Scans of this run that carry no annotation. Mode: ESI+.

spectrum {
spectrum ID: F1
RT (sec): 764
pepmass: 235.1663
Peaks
(57.0725 601)
(98.9750 607)
(108.9287 97)
(114.9517 663)
(116.9683 253)
(123.0452 121)
(128.9663 239)
(132.9630 503)
(156.0726 131)
(156.9995 471)
(157.0134 96)
(158.0118 691)
(174.0834 171)
(175.0270 102)
(179.1059 1600)
(193.0204 1667)
(217.0179 3726)
(217.0498 226)
(218.1110 245)
(219.1385 84)
(235.1690 10000)
}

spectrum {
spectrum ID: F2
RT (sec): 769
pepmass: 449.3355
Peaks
(59.0626 7983)
(173.0777 190)
(195.0367 960)
(196.0364 453)
(197.0382 290)
(217.0206 233)
(232.9931 178)
(238.9947 255)
(253.0902 164)
(254.0914 373)
(254.9934 198)
(255.0948 264)
(255.1657 472)
(263.0137 178)
(278.9912 184)
(306.9410 313)
(318.9744 221)
(326.9935 224)
(343.0152 446)
(345.0162 690)
(386.0966 243)
(389.0150 231)
(389.1740 163)
(414.1772 196)
(430.9995 171)
(433.0856 472)
(449.3395 10000)
}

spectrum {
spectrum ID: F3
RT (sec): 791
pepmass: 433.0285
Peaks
(104.9936 213)
(186.9956 340)
(195.0360 1035)
(196.0412 303)
(197.0389 270)
(217.0183 1027)
(237.0835 358)
(238.0873 377)
(238.9996 10000)
(239.0888 849)
(262.9813 247)
(263.0570 240)
(268.9997 894)
(314.9821 427)
(345.0574 342)
(347.9596 389)
(372.9464 217)
(433.0286 3503)
}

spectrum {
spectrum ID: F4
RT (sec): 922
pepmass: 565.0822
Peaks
(116.9676 273)
(195.0355 2484)
(268.9514 349)
(310.9954 559)
(329.0076 1492)
(353.0427 281)
(371.0540 10000)
(565.0812 1016)
}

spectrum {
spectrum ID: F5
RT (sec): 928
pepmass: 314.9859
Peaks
(59.0621 470)
(62.9833 329)
(91.0545 125)
(98.9769 261)
(104.9939 134)
(105.0306 515)
(116.9670 496)
(120.9858 192)
(125.9387 147)
(128.9540 99)
(145.0203 210)
(149.0188 213)
(149.0591 480)
(151.0275 161)
(154.8551 272)
(184.9747 208)
(194.9151 244)
(194.9573 1098)
(195.0423 61)
(212.9039 255)
(214.9527 64)
(227.0202 856)
(232.9341 267)
(232.9913 900)
(254.9761 1116)
(255.0019 1534)
(255.0444 453)
(256.9644 1260)
(271.0159 72)
(274.9684 217)
(280.2381 73)
(284.9640 369)
(297.2322 75)
(298.2465 151)
(298.2721 75)
(314.9861 10000)
}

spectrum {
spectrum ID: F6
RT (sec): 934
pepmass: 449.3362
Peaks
(59.0625 6777)
(116.9672 186)
(172.9384 139)
(195.0347 573)
(196.0370 157)
(196.0515 250)
(213.1967 271)
(217.0074 156)
(232.9775 242)
(238.9963 164)
(253.0872 358)
(254.0812 211)
(254.9915 254)
(255.1010 296)
(255.1892 338)
(285.0728 168)
(328.9492 432)
(329.0695 192)
(344.9426 246)
(345.0202 344)
(361.0224 289)
(389.0882 313)
(389.3416 157)
(390.9683 209)
(391.2069 157)
(404.9820 160)
(405.0218 160)
(414.2854 162)
(414.3124 162)
(430.9151 165)
(433.0808 468)
(433.0927 661)
(449.3381 10000)
}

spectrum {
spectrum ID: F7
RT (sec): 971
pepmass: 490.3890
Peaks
(59.0623 255)
(83.0862 227)
(100.1126 4158)
(116.9674 854)
(149.0258 203)
(195.0359 5918)
(196.0380 3433)
(237.0819 8955)
(238.0864 10000)
(295.1405 1998)
(296.1419 1716)
(427.0182 515)
(431.1080 518)
(432.1164 1554)
(455.3350 709)
(490.3844 5796)
}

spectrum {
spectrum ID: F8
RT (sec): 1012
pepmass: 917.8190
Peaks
(59.0630 683)
(832.6124 452)
(840.4723 51)
(917.8220 10000)
}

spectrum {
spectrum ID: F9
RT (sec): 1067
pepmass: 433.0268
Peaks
(104.9934 455)
(105.0269 262)
(186.9948 905)
(195.0359 381)
(196.0405 346)
(205.0131 342)
(217.0180 1144)
(221.0057 761)
(238.9991 10000)
(239.0853 462)
(262.9806 270)
(263.0546 1059)
(268.9983 2156)
(294.8665 257)
(303.0112 684)
(314.9884 818)
(345.0559 1815)
(354.8884 611)
(372.9445 247)
(375.0002 413)
(389.0390 269)
(414.9528 322)
(433.0291 4351)
}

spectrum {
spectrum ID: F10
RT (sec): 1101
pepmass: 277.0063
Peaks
(54.9875 336)
(59.0632 654)
(98.9760 10000)
(114.9161 260)
(115.0377 332)
(116.9869 334)
(156.9305 401)
(157.0174 7227)
(157.0507 775)
(158.0124 2888)
(158.9963 1476)
(159.0303 334)
(174.9362 935)
(175.0277 906)
(176.0180 396)
(195.0323 309)
(198.9023 374)
(199.0313 421)
(214.9563 534)
(216.8656 325)
(216.9134 325)
(216.9487 8672)
(216.9825 293)
(217.0207 2180)
(217.0405 1855)
(217.0705 700)
(217.9534 375)
(221.1145 296)
(232.9339 337)
(234.9594 1693)
(240.9860 583)
(256.9623 478)
(258.9410 284)
(258.9662 1120)
(258.9927 320)
(274.9647 257)
}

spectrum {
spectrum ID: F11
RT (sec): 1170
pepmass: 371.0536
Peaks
(59.0629 8857)
(116.9673 3630)
(129.0553 635)
(195.0352 10000)
(232.9828 4185)
(250.9946 2837)
(268.2639 2474)
(268.9512 734)
(293.0042 4119)
(310.8958 395)
(311.0143 1677)
(328.9975 609)
(329.0152 1725)
(371.0554 9805)
}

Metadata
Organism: Homo sapiens
Clinical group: bipolar disorder (type I)
Material: fasted plasma
Method: positive mode QTOF
Title: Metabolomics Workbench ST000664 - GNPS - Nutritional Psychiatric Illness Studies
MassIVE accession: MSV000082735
